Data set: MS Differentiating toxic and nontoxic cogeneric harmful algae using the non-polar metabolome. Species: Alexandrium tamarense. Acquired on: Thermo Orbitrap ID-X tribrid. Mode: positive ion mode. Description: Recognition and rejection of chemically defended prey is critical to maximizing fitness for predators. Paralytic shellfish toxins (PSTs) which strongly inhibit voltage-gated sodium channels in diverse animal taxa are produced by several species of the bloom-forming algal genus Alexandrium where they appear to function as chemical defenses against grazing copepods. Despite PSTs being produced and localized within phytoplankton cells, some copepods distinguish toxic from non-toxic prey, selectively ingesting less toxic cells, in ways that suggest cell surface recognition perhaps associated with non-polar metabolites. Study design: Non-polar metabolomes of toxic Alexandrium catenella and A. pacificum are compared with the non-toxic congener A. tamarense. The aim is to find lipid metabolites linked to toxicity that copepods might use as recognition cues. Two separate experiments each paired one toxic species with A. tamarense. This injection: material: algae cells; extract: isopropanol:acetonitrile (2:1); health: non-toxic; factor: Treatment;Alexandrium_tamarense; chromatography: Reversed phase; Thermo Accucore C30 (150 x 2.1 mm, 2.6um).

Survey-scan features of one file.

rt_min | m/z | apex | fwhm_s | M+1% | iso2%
7.44 | 1373.084 | 3.5e5 | 3 | 86 | -
7.44 | 1457.143 | 3.5e5 | 4 | 103 | -
7.44 | 1431.138 | 3.4e5 | 3 | 104 | -
7.44 | 1377.383 | 1.5e6 | 3 | 131 | 93
7.44 | 1813.428 | 1.2e6 | 3 | 133 | 82
7.44 | 1393.398 | 6.4e5 | 3 | 51 | -
7.44 | 1864.448 | 6.2e5 | 3 | - | -
7.44 | 1216.387 | 5.7e5 | 3 | 109 | 71
7.44 | 1787.414 | 5.2e5 | 4 | 113 | 109
7.44 | 982.786 | 4.6e5 | 3 | - | -
7.44 | 1462.188 | 4.6e5 | 3 | - | -
7.44 | 1792.369 | 4.1e5 | 3 | 114 | -
7.45 | 984.802 | 2.5e6 | 4 | 78 | 20
7.45 | 998.817 | 1.9e6 | 4 | 78 | 19
7.45 | 1487.200 | 1.3e6 | 4 | 87 | 68
7.45 | 920.682 | 1.0e6 | 5 | - | -
7.45 | 826.692 | 9.4e5 | 4 | 65 | -
7.45 | 929.743 | 5.5e5 | 4 | - | -
7.45 | 987.821 | 5.1e5 | 2 | - | -
7.45 | 1391.399 | 4.5e5 | 2 | 96 | -
7.45 | 1051.852 | 4.2e5 | 5 | - | -
7.45 | 1420.451 | 4.1e5 | 3 | 133 | -
7.46 | 902.723 | 2.3e6 | 4 | 77 | 21
7.46 | 972.801 | 8.4e5 | 3 | 68 | -
7.46 | 958.786 | 7.7e5 | 4 | 91 | -
7.46 | 893.663 | 6.3e5 | 4 | 51 | -
7.46 | 1036.833 | 5.8e5 | 6 | 87 | -
7.46 | 996.802 | 4.9e5 | 4 | 89 | -
7.46 | 961.668 | 3.6e5 | 5 | 86 | -
7.46 | 1050.849 | 3.2e5 | 6 | - | -
7.47 | 1571.993 | 8.2e5 | 5 | 91 | 57
7.47 | 361.222 | 4.4e5 | 14 | - | -
7.47 | 1424.104 | 3.2e5 | 4 | 67 | -
7.48 | 1018.786 | 1.9e6 | 4 | 96 | 22
7.48 | 1544.093 | 1.5e6 | 4 | 128 | 69
7.48 | 1068.801 | 1.4e6 | 4 | 78 | 32
7.48 | 1449.173 | 1.2e6 | 4 | 121 | 45
7.48 | 816.699 | 8.9e5 | 4 | - | -
7.48 | 1570.108 | 7.3e5 | 4 | 77 | 50
7.48 | 971.710 | 5.1e5 | 6 | 83 | -
7.49 | 1012.833 | 1.7e6 | 7 | 78 | 32
7.49 | 815.547 | 1.1e6 | 4 | 58 | -
7.49 | 1027.852 | 1.0e6 | 4 | - | -
7.49 | 970.786 | 9.0e5 | 3 | 59 | -
7.49 | 1409.939 | 7.5e5 | 3 | 75 | 37
7.49 | 738.661 | 5.5e5 | 4 | 46 | -
7.49 | 1432.924 | 3.3e5 | 3 | 51 | -
7.49 | 1550.012 | 3.3e5 | 6 | - | -
7.50 | 997.725 | 1.8e6 | 4 | 83 | 31
7.50 | 947.710 | 1.6e6 | 6 | 74 | 26
7.50 | 1062.849 | 1.2e6 | 4 | 88 | 33
7.50 | 1076.864 | 1.0e6 | 3 | 79 | 31
7.50 | 1026.849 | 8.7e5 | 3 | - | -
7.50 | 1430.999 | 7.7e5 | 4 | 91 | 41
7.50 | 820.651 | 4.5e5 | 3 | - | -
7.50 | 885.774 | 4.4e5 | 4 | - | -
7.50 | 941.800 | 4.1e5 | 3 | - | -
7.50 | 810.697 | 3.3e5 | 4 | - | -
7.51 | 734.587 | 3.0e6 | 3 | 44 | 21
7.51 | 717.561 | 9.3e5 | 4 | 64 | -
7.51 | 1020.802 | 7.3e5 | 3 | 80 | 28
7.51 | 764.677 | 7.0e5 | 4 | 55 | 17
7.53 | 897.695 | 1.2e6 | 3 | 60 | -
7.53 | 1591.175 | 1.2e6 | 5 | 100 | 59
7.53 | 836.749 | 6.4e5 | 4 | 77 | -
7.53 | 923.854 | 6.0e5 | 3 | 63 | -
7.53 | 908.771 | 4.6e5 | 3 | 33 | -
7.53 | 937.870 | 4.3e5 | 3 | 69 | -
7.54 | 894.755 | 1.9e6 | 4 | 80 | 30
7.54 | 962.817 | 1.1e6 | 4 | - | -
7.54 | 976.833 | 7.7e5 | 4 | 69 | 29
7.54 | 887.653 | 5.6e5 | 4 | 66 | -
7.54 | 922.786 | 4.5e5 | 4 | 67 | -
7.54 | 1770.384 | 3.6e5 | 3 | 109 | 64
7.54 | 910.750 | 3.4e5 | 4 | - | -
7.55 | 878.723 | 2.1e6 | 4 | 66 | 20
7.55 | 945.774 | 1.6e6 | 3 | 33 | -
7.55 | 1470.077 | 1.4e6 | 4 | 124 | 43
7.55 | 1444.062 | 1.2e6 | 4 | 78 | 45
7.55 | 864.766 | 9.0e5 | 4 | 56 | -
7.55 | 937.668 | 5.3e5 | 4 | 72 | 55
7.55 | 1765.428 | 5.1e5 | 4 | 104 | -
7.55 | 934.844 | 4.2e5 | 6 | 89 | -
7.55 | 972.802 | 4.0e5 | 4 | - | -
7.55 | 1715.412 | 3.6e5 | 5 | 89 | -
7.55 | 1495.471 | 3.2e5 | 4 | - | -
7.55 | 1720.368 | 3.2e5 | 3 | - | -
7.56 | 818.723 | 3.2e6 | 2 | - | -
7.56 | 928.739 | 1.7e6 | 4 | 67 | 22
7.56 | 1658.161 | 5.6e5 | 3 | 108 | 59
7.56 | 1290.406 | 5.0e5 | 4 | 97 | 104
7.56 | 1639.381 | 4.7e5 | 6 | - | -
7.56 | 679.603 | 4.5e5 | 4 | 43 | -
7.56 | 1569.994 | 4.0e5 | 6 | 64 | -
7.56 | 1568.991 | 3.3e5 | 4 | 404 | -
7.56 | 1451.402 | 1.1e6 | 4 | - | -
7.56 | 1694.353 | 5.8e5 | 4 | 130 | -
7.56 | 1644.336 | 4.9e5 | 5 | 118 | 60
7.56 | 980.770 | 3.8e5 | 6 | - | -
7.57 | 1452.403 | 1.6e6 | 4 | 98 | 75
7.57 | 848.734 | 7.1e5 | 3 | 52 | -
7.57 | 811.622 | 6.7e5 | 4 | 61 | -
7.57 | 832.739 | 6.6e5 | 4 | 56 | -
7.57 | 1689.397 | 5.6e5 | 4 | 146 | 105
7.57 | 1475.199 | 5.2e5 | 3 | 67 | 63
7.57 | 981.774 | 4.6e5 | 3 | - | -
7.57 | 1045.805 | 3.6e5 | 3 | - | -
7.57 | 1740.416 | 3.5e5 | 4 | 61 | -
7.57 | 1465.418 | 3.2e5 | 4 | 124 | -
7.58 | 819.727 | 2.6e6 | 4 | 28 | 9
7.58 | 1568.306 | 1.3e6 | 3 | 102 | 57
7.58 | 1094.817 | 1.2e6 | 4 | 102 | 33
7.58 | 904.739 | 1.2e6 | 5 | 63 | -
7.58 | 1501.216 | 1.0e6 | 4 | 119 | 61
7.58 | 1563.351 | 1.0e6 | 3 | 135 | 70
7.58 | 846.755 | 9.7e5 | 4 | 59 | -
7.58 | 1588.354 | 7.6e5 | 3 | 58 | -
7.58 | 1595.006 | 6.2e5 | 4 | 125 | 90
7.58 | 545.456 | 5.5e5 | 3 | - | -
7.58 | 1640.385 | 4.8e5 | 4 | 81 | -
7.58 | 1496.470 | 4.8e5 | 4 | 64 | -
7.58 | 495.441 | 4.6e5 | 3 | - | -
7.58 | 1592.306 | 4.2e5 | 3 | 113 | 86
7.58 | 898.749 | 3.9e5 | 4 | 74 | -
7.58 | 1044.802 | 3.3e5 | 7 | - | -
7.59 | 884.770 | 2.6e6 | 4 | 62 | 12
7.59 | 898.786 | 2.2e6 | 4 | 48 | 11
7.59 | 819.647 | 1.9e6 | 4 | 62 | 14
7.59 | 1618.321 | 1.0e6 | 3 | 124 | 66
7.59 | 1605.190 | 9.2e5 | 5 | 84 | 52
7.59 | 1613.366 | 8.5e5 | 3 | 111 | 81
7.59 | 1663.382 | 4.5e5 | 2 | 100 | -
7.59 | 1587.351 | 4.3e5 | 3 | - | -
7.60 | 868.739 | 2.0e6 | 3 | 57 | -
7.60 | 861.637 | 5.0e5 | 4 | 53 | 54
7.60 | 882.755 | 3.8e5 | 3 | - | -
7.61 | 802.692 | 6.9e5 | 4 | 49 | -
7.61 | 954.755 | 6.5e5 | 7 | 82 | -
7.61 | 726.661 | 5.0e5 | 3 | 41 | -
7.62 | 866.781 | 7.9e5 | 4 | 56 | -
7.62 | 994.786 | 7.6e5 | 4 | - | -
7.62 | 1671.355 | 7.3e5 | 3 | 53 | -
7.62 | 1558.130 | 7.2e5 | 4 | 92 | 51
7.62 | 1433.152 | 6.0e5 | 4 | 96 | 45
7.62 | 871.737 | 4.5e5 | 4 | - | -
7.62 | 1621.338 | 4.3e5 | 4 | 63 | -
7.62 | 1665.394 | 4.3e5 | 4 | 102 | -
7.62 | 1405.016 | 3.4e5 | 4 | 53 | -
7.63 | 926.817 | 3.0e6 | 5 | 62 | 28
7.63 | 870.755 | 1.6e6 | 5 | 69 | -
7.63 | 1459.168 | 1.0e6 | 3 | 91 | 61
7.63 | 1721.372 | 4.1e5 | 8 | - | -
7.63 | 1717.426 | 3.9e5 | 4 | 109 | 74
7.64 | 1672.176 | 8.4e5 | 4 | 104 | 65
7.64 | 1527.087 | 5.3e5 | 6 | 135 | 75
7.64 | 1767.442 | 4.7e5 | 4 | 115 | 81
7.64 | 934.786 | 3.4e5 | 5 | 60 | -
7.64 | 1039.852 | 3.4e5 | 4 | - | -
7.65 | 920.770 | 2.5e6 | 4 | 72 | 25
7.65 | 1515.231 | 1.6e6 | 4 | 87 | 47
7.65 | 1455.032 | 1.1e6 | 4 | 110 | 48
7.65 | 913.668 | 6.7e5 | 4 | 56 | -
7.65 | 1489.216 | 5.5e5 | 4 | 108 | 69
7.65 | 1772.398 | 5.5e5 | 3 | 92 | 90
7.65 | 948.801 | 5.3e5 | 4 | 62 | -
7.65 | 1817.459 | 3.4e5 | 3 | 140 | -
7.66 | 1026.848 | 1.6e6 | 4 | 65 | 26
7.67 | 1070.817 | 2.9e6 | 3 | 84 | 26
7.67 | 1012.833 | 2.2e6 | 4 | 79 | 32
7.67 | 970.787 | 6.0e5 | 6 | - | -
7.67 | 1020.802 | 4.4e5 | 5 | - | -
7.67 | 1496.093 | 4.2e5 | 3 | 109 | 44
7.67 | 963.684 | 3.5e5 | 4 | 86 | -
7.67 | 1075.772 | 3.4e5 | 3 | 62 | -
7.67 | 772.649 | 1.6e6 | 4 | 50 | -
7.67 | 1120.833 | 1.1e6 | 3 | 85 | 34
7.67 | 1365.425 | 6.6e5 | 4 | 75 | 68
7.67 | 1458.077 | 6.4e5 | 5 | 73 | 57
7.67 | 1484.093 | 5.1e5 | 5 | 86 | 48
7.67 | 777.604 | 4.8e5 | 3 | 47 | -
7.67 | 930.755 | 4.0e5 | 4 | 59 | -
7.67 | 1583.006 | 3.8e5 | 5 | 104 | 54
7.67 | 1621.022 | 3.3e5 | 4 | 102 | 82
7.68 | 1569.489 | 4.2e5 | 3 | 79 | 81
7.68 | 778.692 | 3.9e5 | 5 | 44 | -
7.68 | 1364.424 | 3.8e5 | 4 | - | -
7.68 | 1540.437 | 3.5e5 | 4 | 93 | 68
7.68 | 1697.372 | 3.5e5 | 4 | 76 | -
7.68 | 796.661 | 3.2e5 | 4 | - | -
7.69 | 844.739 | 2.1e6 | 3 | 68 | 23
7.69 | 1525.421 | 7.0e5 | 4 | 119 | -
7.69 | 946.772 | 6.6e5 | 4 | - | -
7.69 | 1572.147 | 5.2e5 | 3 | 111 | 52
7.69 | 908.525 | 4.9e5 | 6 | - | -
7.69 | 837.637 | 4.7e5 | 3 | 63 | -
7.69 | 1646.353 | 3.9e5 | 3 | 127 | 61
7.70 | 1620.337 | 7.3e5 | 3 | 139 | 69
7.70 | 1615.382 | 6.4e5 | 3 | 105 | 86
7.70 | 828.708 | 5.3e5 | 7 | - | -
7.70 | 1673.372 | 4.8e5 | 4 | 61 | -
7.70 | 1609.022 | 4.6e5 | 3 | 103 | 78
7.70 | 858.755 | 4.2e5 | 4 | 77 | -
7.70 | 1433.016 | 4.1e5 | 4 | 70 | -
7.70 | 890.781 | 3.6e5 | 3 | - | -
7.71 | 1697.053 | 2.9e6 | 4 | 124 | 89
7.71 | 1572.124 | 2.6e6 | 4 | 108 | 61
7.71 | 1473.185 | 9.1e5 | 4 | 87 | 58
7.71 | 872.770 | 6.0e5 | 4 | 54 | -
7.71 | 1546.109 | 5.6e5 | 3 | 77 | 71
7.71 | 829.711 | 4.8e5 | 3 | - | -
7.72 | 896.771 | 1.7e6 | 5 | 55 | -
7.72 | 1717.429 | 8.9e5 | 3 | 136 | 87
7.72 | 1774.414 | 7.6e5 | 3 | 115 | -
7.72 | 1667.413 | 6.6e5 | 3 | 84 | 76
7.72 | 1132.854 | 6.1e5 | 8 | - | -
7.72 | 1722.384 | 5.5e5 | 3 | 165 | 106
7.72 | 1744.447 | 4.2e5 | 7 | 79 | -
7.73 | 1769.459 | 1.2e6 | 3 | 130 | 93
7.73 | 939.684 | 1.1e6 | 5 | 56 | -
7.73 | 573.488 | 5.2e5 | 3 | - | -
7.73 | 940.797 | 3.2e5 | 4 | 83 | -
7.74 | 1819.476 | 2.6e6 | 3 | 138 | 78
7.74 | 804.708 | 1.7e6 | 4 | 41 | 11
7.74 | 875.701 | 8.3e5 | 4 | - | -
7.74 | 1824.431 | 7.9e5 | 5 | 142 | 108
7.74 | 997.794 | 7.5e5 | 4 | - | -
7.74 | 959.781 | 5.6e5 | 4 | 54 | -
7.74 | 1895.507 | 5.3e5 | 4 | 124 | 104
7.74 | 950.729 | 4.8e5 | 6 | 57 | -
7.74 | 1795.469 | 4.8e5 | 4 | - | -
7.75 | 810.755 | 3.1e6 | 3 | 49 | 18
7.75 | 974.817 | 1.4e6 | 4 | 74 | -
7.75 | 824.771 | 1.4e6 | 4 | 60 | 26
7.75 | 1919.507 | 1.3e6 | 3 | 110 | 72
7.75 | 1014.848 | 1.1e6 | 4 | 82 | 35
7.75 | 854.723 | 9.5e5 | 8 | - | -
7.75 | 173.448 | 9.3e5 | 4 | - | -
7.75 | 1024.833 | 9.2e5 | 4 | 79 | -
7.75 | 836.770 | 8.8e5 | 4 | 68 | -
7.75 | 1028.864 | 8.6e5 | 5 | 79 | -
7.75 | 960.802 | 8.1e5 | 4 | 68 | -
7.75 | 924.801 | 6.6e5 | 3 | - | -
7.75 | 1776.422 | 5.0e5 | 4 | - | -
7.75 | 1845.492 | 4.9e5 | 3 | 101 | 99
7.75 | 902.760 | 4.8e5 | 3 | - | -
7.75 | 1641.398 | 4.5e5 | 3 | - | -
7.75 | 1671.037 | 4.0e5 | 4 | 120 | 99
7.75 | 932.770 | 3.9e5 | 4 | 49 | -
7.75 | 1681.058 | 3.8e5 | 6 | 113 | -
7.75 | 1823.227 | 3.7e5 | 3 | - | -
7.75 | 752.692 | 3.5e5 | 4 | - | -
7.75 | 247.167 | 3.3e5 | 4 | - | -
7.76 | 1869.491 | 2.7e6 | 3 | 143 | 83
7.76 | 1064.864 | 1.6e6 | 4 | 60 | 31
7.76 | 1078.880 | 1.1e6 | 3 | 64 | 22
7.76 | 173.449 | 9.2e5 | 4 | - | -
7.76 | 956.771 | 8.9e5 | 4 | 77 | -
7.76 | 1874.446 | 8.6e5 | 4 | 145 | 108
7.76 | 880.739 | 7.4e5 | 7 | 50 | -
7.76 | 850.786 | 5.9e5 | 5 | 37 | -
7.76 | 1041.713 | 5.9e5 | 4 | - | -
7.76 | 1022.817 | 4.7e5 | 4 | - | -
7.76 | 1146.849 | 4.6e5 | 4 | 101 | -
7.77 | 925.717 | 2.2e6 | 6 | 29 | -
7.77 | 895.758 | 1.5e6 | 3 | - | -
7.77 | 989.700 | 8.1e5 | 6 | 76 | 62
7.77 | 745.632 | 6.8e5 | 6 | 63 | -
7.77 | 949.726 | 6.8e5 | 7 | - | -
7.77 | 372.319 | 6.0e5 | 4 | - | -
7.77 | 1010.817 | 5.6e5 | 5 | 52 | -
7.77 | 1924.463 | 5.2e5 | 2 | 89 | 67
7.77 | 982.785 | 3.9e5 | 3 | - | -
7.77 | 1946.526 | 3.5e5 | 3 | - | -
7.78 | 672.596 | 1.8e6 | 3 | 38 | -
7.78 | 1435.158 | 1.3e6 | 4 | 81 | 43
7.78 | 999.741 | 1.0e6 | 5 | 67 | 31
7.78 | 925.805 | 4.7e5 | 7 | - | -
7.78 | 1743.442 | 3.3e5 | 9 | - | -
7.78 | 1498.109 | 3.0e6 | 4 | 86 | 45
7.78 | 916.739 | 2.1e6 | 4 | 81 | -
7.78 | 1472.093 | 2.0e6 | 5 | 99 | 59
7.78 | 1134.870 | 9.8e5 | 6 | 99 | 45
7.78 | 855.727 | 6.3e5 | 5 | - | -
7.78 | 1332.983 | 4.2e5 | 3 | - | -
7.78 | 472.436 | 3.7e5 | 12 | - | -
7.79 | 1623.037 | 2.8e6 | 4 | 98 | 66
7.79 | 907.522 | 7.1e5 | 12 | - | -
7.79 | 1748.399 | 3.9e5 | 3 | 89 | 69
7.79 | 1422.042 | 3.8e5 | 4 | 45 | -
7.79 | 1323.047 | 3.2e5 | 3 | 81 | -
7.80 | 820.739 | 1.8e6 | 3 | 53 | 13
7.80 | 1597.021 | 1.8e6 | 5 | 119 | 79
7.80 | 913.805 | 9.3e5 | 5 | 19 | -
7.80 | 1139.825 | 3.4e5 | 4 | - | -
7.81 | 747.608 | 4.9e5 | 4 | 65 | -
7.81 | 1438.443 | 4.8e5 | 3 | 135 | -
7.81 | 1572.337 | 4.2e5 | 3 | 85 | -
7.82 | 847.679 | 1.5e6 | 4 | 58 | 18
7.82 | 1599.440 | 5.4e5 | 4 | 136 | -
7.82 | 1603.438 | 4.6e5 | 4 | 77 | 35
7.83 | 1025.757 | 8.4e5 | 3 | 72 | 30
7.83 | 1557.135 | 4.5e5 | 4 | 111 | 50
7.83 | 1090.880 | 3.3e5 | 3 | 105 | -
7.84 | 413.266 | 1.3e6 | 5 | 23 | -
7.84 | 537.441 | 6.3e5 | 7 | 21 | -
7.84 | 856.739 | 6.0e5 | 10 | 68 | 24
7.84 | 1046.817 | 5.4e5 | 3 | 55 | 28
7.84 | 1836.239 | 4.2e5 | 4 | 86 | 81
7.84 | 301.141 | 3.9e5 | 4 | - | -
7.85 | 1487.200 | 7.9e5 | 4 | 104 | 57
7.85 | 1461.185 | 4.1e5 | 4 | 102 | 42
7.86 | 1586.161 | 2.2e6 | 4 | 109 | 51
7.86 | 1148.864 | 1.4e6 | 3 | 96 | 39
7.86 | 922.777 | 1.4e6 | 4 | - | -
7.86 | 975.741 | 1.1e6 | 4 | 83 | 24
7.86 | 925.726 | 9.1e5 | 3 | 71 | 26
7.86 | 1004.864 | 5.7e5 | 3 | - | -
7.86 | 991.852 | 4.4e5 | 4 | - | -
7.86 | 885.673 | 4.3e5 | 3 | 66 | -
7.86 | 831.727 | 3.2e5 | 9 | - | -
7.87 | 849.694 | 2.1e6 | 4 | 62 | 19
7.87 | 906.755 | 9.4e5 | 5 | 70 | 19
7.87 | 1041.868 | 5.2e5 | 6 | - | -
7.87 | 1642.247 | 4.2e5 | 3 | 138 | 103
7.88 | 1040.864 | 4.6e5 | 6 | - | -
7.88 | 1054.880 | 4.2e5 | 6 | 74 | -
7.89 | 929.836 | 1.8e6 | 6 | - | -
7.89 | 839.653 | 9.0e5 | 6 | 54 | -
7.89 | 876.765 | 6.4e5 | 4 | 67 | -
7.89 | 1072.833 | 5.3e5 | 6 | 80 | -
7.89 | 684.650 | 4.1e5 | 6 | - | -
7.90 | 1624.369 | 2.8e6 | 4 | 127 | 63
7.90 | 1659.082 | 1.2e6 | 5 | 124 | 92
7.90 | 1650.383 | 7.7e5 | 5 | 114 | 53
7.90 | 873.774 | 6.0e5 | 6 | - | -
7.90 | 900.801 | 5.6e5 | 2 | - | -
7.90 | 892.669 | 4.4e5 | 6 | - | -
7.90 | 1160.885 | 4.0e5 | 9 | 80 | -
7.90 | 874.786 | 2.3e6 | 4 | 64 | -
7.90 | 801.697 | 7.8e5 | 4 | 39 | -
7.91 | 978.848 | 2.8e6 | 6 | 71 | 30
7.91 | 928.833 | 2.6e6 | 4 | - | -
7.91 | 900.713 | 1.4e6 | 7 | - | -
7.91 | 860.771 | 1.1e6 | 5 | 64 | -
7.91 | 922.786 | 9.5e5 | 3 | 82 | -
7.91 | 859.750 | 8.2e5 | 4 | 53 | -
7.91 | 1643.413 | 7.1e5 | 4 | 129 | -
7.91 | 545.457 | 6.5e5 | 4 | - | -
7.91 | 573.488 | 6.4e5 | 5 | - | -
7.91 | 930.840 | 5.7e5 | 6 | 30 | -
7.91 | 909.765 | 4.8e5 | 3 | - | -
7.91 | 1486.108 | 3.5e5 | 4 | 117 | -
7.92 | 1674.384 | 2.6e6 | 4 | 124 | 70
7.92 | 1719.444 | 2.5e6 | 4 | 125 | 90
7.92 | 1745.459 | 1.3e6 | 3 | 140 | 95
7.92 | 924.801 | 1.2e6 | 4 | 67 | -
7.92 | 523.472 | 1.1e6 | 4 | 38 | -
7.92 | 1136.885 | 6.6e5 | 8 | 70 | -
7.92 | 848.682 | 5.8e5 | 5 | - | -
7.92 | 926.781 | 3.4e5 | 6 | 77 | -
7.93 | 912.802 | 1.8e6 | 5 | 70 | -
7.93 | 1501.215 | 1.3e6 | 4 | - | -
7.93 | 926.817 | 1.1e6 | 6 | 83 | -
7.93 | 1700.399 | 1.1e6 | 4 | 102 | -
7.93 | 1724.399 | 9.9e5 | 4 | 106 | 95
7.93 | 173.449 | 9.5e5 | 4 | - | -
7.93 | 1751.418 | 7.4e5 | 4 | 54 | -
7.93 | 1512.462 | 7.2e5 | 3 | 110 | -
7.93 | 830.724 | 5.2e5 | 8 | - | -
7.93 | 1694.432 | 5.1e5 | 3 | - | -
7.93 | 941.682 | 4.6e5 | 4 | - | -
7.93 | 1611.037 | 4.4e5 | 6 | 123 | -
7.93 | 1750.415 | 4.2e5 | 3 | - | -
7.93 | 755.695 | 3.6e5 | 3 | - | -
7.94 | 996.802 | 2.3e6 | 4 | 84 | 26
7.94 | 899.710 | 2.3e6 | 7 | - | -
7.94 | 897.774 | 2.0e6 | 4 | 35 | -
7.94 | 910.786 | 7.5e5 | 4 | 54 | -
7.94 | 1717.526 | 7.1e5 | 2 | 125 | 105
7.94 | 889.668 | 6.8e5 | 5 | 53 | 102
7.94 | 1475.200 | 4.9e5 | 4 | - | -
7.94 | 901.717 | 4.8e5 | 7 | - | -
7.94 | 1112.885 | 4.7e5 | 6 | - | -
7.94 | 1716.525 | 3.7e5 | 3 | - | -
7.95 | 536.438 | 2.5e6 | 7 | 49 | 24
7.95 | 1673.456 | 1.0e6 | 3 | 115 | -
7.95 | 948.791 | 6.0e5 | 5 | - | -
7.95 | 780.708 | 4.1e5 | 7 | - | -
7.95 | 1689.473 | 3.8e5 | 3 | - | -
7.96 | 1502.219 | 1.4e6 | 4 | 46 | -
7.96 | 1727.417 | 9.4e5 | 3 | 59 | -
7.96 | 1174.880 | 6.9e5 | 4 | 108 | 41
7.96 | 954.791 | 6.3e5 | 4 | 95 | -
7.96 | 1771.476 | 6.1e5 | 5 | 168 | -
7.96 | 1574.161 | 5.0e5 | 4 | - | -
7.96 | 754.692 | 4.2e5 | 4 | - | -
7.97 | 954.849 | 2.5e6 | 8 | 75 | 27
7.97 | 766.650 | 2.1e6 | 4 | 59 | 14
7.97 | 686.612 | 8.2e5 | 4 | - | -
7.97 | 1850.254 | 6.9e5 | 5 | 157 | -
